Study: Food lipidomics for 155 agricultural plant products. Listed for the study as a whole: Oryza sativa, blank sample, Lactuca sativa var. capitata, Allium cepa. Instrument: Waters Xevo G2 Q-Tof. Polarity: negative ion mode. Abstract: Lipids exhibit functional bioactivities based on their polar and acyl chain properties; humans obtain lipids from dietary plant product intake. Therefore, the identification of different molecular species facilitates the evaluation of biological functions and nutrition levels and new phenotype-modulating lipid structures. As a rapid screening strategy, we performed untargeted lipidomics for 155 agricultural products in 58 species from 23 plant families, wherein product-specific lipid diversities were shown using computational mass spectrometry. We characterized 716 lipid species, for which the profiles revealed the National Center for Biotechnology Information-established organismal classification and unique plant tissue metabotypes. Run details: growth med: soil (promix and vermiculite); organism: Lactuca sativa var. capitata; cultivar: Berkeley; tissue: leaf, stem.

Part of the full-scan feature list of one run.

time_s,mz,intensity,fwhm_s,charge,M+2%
37,189.8579,3.2e2,6,-,-
37,182.9576,2.3e2,1,-,-
38,320.7102,3.0e2,2,-,-
38,253.0004,3.0e2,2,-,-
38,146.9403,3.0e2,1,-,-
38,219.8455,4.8e2,2,-,-
38,106.0415,2.7e2,3,-,-
39,124.0519,1.8e2,2,-,-
39,182.9231,5.7e2,2,-,-
40,143.8631,1.9e2,2,-,-
40,124.0519,1.8e2,2,-,-
40,221.8411,2.1e2,2,-,-
40,144.8806,1.8e2,3,-,-
40,214.8817,1.6e2,5,-,-
40,529.3000,2.2e2,2,-,-
40,102.9529,1.6e2,2,-,-
41,182.9554,2.2e2,3,-,-
42,141.8669,2.8e2,3,-,-
42,134.8646,5.6e2,4,-,-
42,162.9832,1.6e2,2,-,-
43,320.7185,3.5e2,2,-,-
43,236.1040,3.9e2,2,-,-
43,143.8637,2.7e2,2,-,-
43,189.8621,3.7e2,2,-,-
44,162.8390,5.4e2,6,-,-
44,320.7139,1.8e2,2,-,-
44,142.8815,1.7e2,2,-,-
45,187.8584,5.6e2,2,-,-
45,189.8563,4.8e2,2,-,-
45,164.8364,4.4e2,1,-,-
45,132.8672,4.8e2,2,-,-
45,219.8466,2.9e2,3,-,-
45,178.9791,2.5e2,1,-,-
46,210.9492,6.3e2,4,-,-
46,341.0417,1.8e2,3,-,-
46,141.8666,3.6e2,3,-,-
46,182.8350,1.7e2,2,-,-
46,137.0114,1.5e2,3,-,-
46,141.8693,3.3e2,2,-,-
47,168.8863,4.6e2,4,-,-
47,236.1075,1.8e2,3,-,-
47,214.8816,2.8e2,2,-,-
47,132.8648,2.6e2,3,-,-
47,219.8406,4.8e2,2,-,-
47,187.8640,4.5e2,5,-,-
48,210.9516,5.2e2,4,-,-
48,106.0397,2.4e2,3,-,-
48,123.0591,1.8e2,2,-,-
49,180.9240,6.2e2,5,-,-
49,324.7122,2.3e2,2,-,-
49,166.9096,1.6e2,4,-,-
49,109.0413,6.4e2,4,-,-
49,182.9560,2.1e2,3,-,-
49,256.9572,2.0e2,2,-,-
49,341.0544,2.0e2,2,-,-
49,295.0474,1.8e2,2,-,-
49,142.8794,1.7e2,2,-,-
49,187.8604,6.2e2,3,-,-
50,189.8602,3.2e2,5,-,-
50,214.8824,2.6e2,3,-,-
50,164.8373,1.7e2,2,-,-
51,206.9707,4.1e2,3,-,-
51,109.0384,4.0e2,2,-,-
51,182.9212,3.7e2,10,-,-
51,221.8413,1.8e2,4,-,-
51,142.8836,1.8e2,3,-,-
51,320.7123,3.9e2,3,-,-
51,143.8632,2.9e2,1,-,-
52,291.1921,4.3e2,2,-,-
52,102.9468,1.6e2,7,-,-
52,252.9888,2.5e2,2,-,-
52,168.8861,2.3e2,5,-,-
52,178.9783,2.0e2,3,-,-
52,219.8454,2.0e2,2,-,-
53,320.7210,3.6e2,2,-,-
53,141.8693,2.9e2,3,-,-
53,322.7144,2.1e2,3,-,-
53,341.0445,1.6e2,2,-,-
53,187.8587,5.8e2,1,-,-
53,162.8396,4.5e2,12,-,-
53,136.8618,2.5e2,2,-,-
54,134.8700,4.0e2,2,-,-
54,141.8718,3.5e2,3,-,-
54,144.8778,2.6e2,4,-,-
55,210.9524,4.6e2,1,-,-
55,252.9928,4.6e2,1,-,-
55,164.8354,2.4e2,2,-,-
55,187.8626,6.4e2,2,-,-
55,219.8464,3.5e2,2,-,-
55,182.9580,2.3e2,6,-,-
56,206.9726,4.1e2,2,-,-
56,178.9777,2.7e2,2,-,-
56,256.9509,3.4e2,2,-,-
56,219.8490,1.7e2,3,-,-
56,141.8677,4.5e2,2,-,-
57,180.8415,5.7e2,3,-,-
57,341.0524,2.9e2,4,-,-
57,144.8819,2.3e2,4,-,-
57,107.0238,1.9e2,3,-,-
58,265.1467,3.8e2,2,-,-
58,276.7408,3.1e2,2,-,-
58,182.9245,2.8e2,2,-,-
58,210.9472,6.2e2,5,-,-
58,180.9255,4.4e2,2,-,-
59,195.8129,2.5e2,2,-,-
59,106.0383,1.6e2,2,-,-
59,322.7127,3.1e2,2,-,-
59,252.9919,1.7e2,1,-,-
60,178.9748,2.5e2,3,-,-
60,143.8653,3.4e2,2,-,-
60,164.8357,2.6e2,1,-,-
60,137.0082,1.8e2,3,-,-
60,134.8668,5.4e2,2,-,-
60,297.1510,3.8e2,2,-,-
60,141.8717,2.4e2,3,-,-
60,214.8810,1.9e2,2,-,-
61,109.0443,2.7e2,2,-,-
61,134.0338,2.1e2,2,-,-
61,134.8629,4.2e2,2,-,-
61,219.8470,3.7e2,3,-,-
61,143.8671,3.0e2,1,-,-
61,341.0442,1.5e2,2,-,-
62,252.9959,3.6e2,4,-,-
62,219.8428,2.7e2,3,-,-
62,148.0526,1.6e2,2,-,-
62,210.9511,6.1e2,4,-,-
62,214.8855,1.5e2,3,-,-
62,194.0835,1.9e2,3,-,-
63,320.7177,6.1e2,3,-,-
63,124.0515,2.6e2,2,-,-
63,122.8952,2.6e2,1,-,-
64,160.8411,6.2e2,2,-,-
64,109.0403,5.4e2,3,-,-
64,189.8555,4.1e2,3,-,-
64,132.8673,3.3e2,6,-,-
64,182.9225,2.5e2,1,-,-
64,144.8773,1.8e2,2,-,-
64,180.9237,4.1e2,6,-,-
65,165.8869,4.2e2,1,-,-
65,297.1572,2.6e2,2,-,-
65,197.8112,1.9e2,3,-,-
65,256.9542,1.7e2,1,-,-
65,182.9521,1.6e2,2,-,-
65,164.8346,1.5e2,3,-,-
65,695.4735,1.5e2,3,-,-
65,144.8868,3.2e2,1,-,-
65,205.9364,1.6e2,1,-,-
65,206.9721,4.3e2,1,-,-
65,134.8612,3.8e2,2,-,-
66,322.7143,3.4e2,3,-,-
66,214.8791,1.7e2,3,-,-
66,221.8435,2.5e2,1,-,-
66,341.0543,1.8e2,6,-,-
67,121.0388,1.8e2,2,-,-
67,178.9763,3.1e2,5,-,-
68,182.9213,3.5e2,4,-,-
68,341.0478,2.5e2,2,-,-
68,144.8775,2.2e2,2,-,-
68,164.8303,2.1e2,1,-,-
68,206.9708,2.8e2,1,-,-
69,189.8550,2.3e2,3,-,-
69,144.8820,2.8e2,2,-,-
69,180.9239,5.2e2,2,-,-
70,178.9777,2.6e2,3,-,-
70,219.8438,3.2e2,3,-,-
70,293.2119,2.4e2,2,-,-
70,143.8615,2.1e2,2,-,-
71,320.7144,3.4e2,2,-,-
71,322.7137,3.4e2,3,-,-
71,141.8695,3.9e2,5,-,-
71,132.8716,2.7e2,2,-,-
71,256.9533,2.2e2,3,-,-
71,671.4618,1.9e2,2,-,-
71,214.8784,1.9e2,2,-,-
71,293.2085,4.0e2,2,-,-
71,143.8661,2.8e2,5,-,-
72,182.8384,1.6e2,2,-,-
72,210.9531,5.6e2,2,-,-
72,189.8601,2.8e2,1,-,-
73,187.8627,6.0e2,1,-,-
73,168.8831,1.8e2,3,-,-
73,180.9211,3.5e2,4,-,-
73,184.9478,2.3e2,2,-,-
73,106.0391,1.8e2,5,-,-
73,182.9188,3.5e2,5,-,-
73,711.3311,1.8e2,2,-,-
73,738.3688,3.5e2,1,-,-
73,144.8847,1.9e2,2,-,-
74,168.8859,4.4e2,1,-,-
74,293.2201,2.4e2,2,-,-
74,255.8253,1.5e2,3,-,-
74,189.8594,3.4e2,4,-,-
74,170.8848,3.3e2,1,-,-
75,160.8414,5.2e2,5,-,-
75,206.9737,3.4e2,2,-,-
75,775.2874,1.8e2,3,-,-
75,252.9925,2.1e2,4,-,-
75,738.3475,2.0e2,2,-,-
75,322.7121,3.0e2,2,-,-
75,320.7207,2.9e2,2,-,-
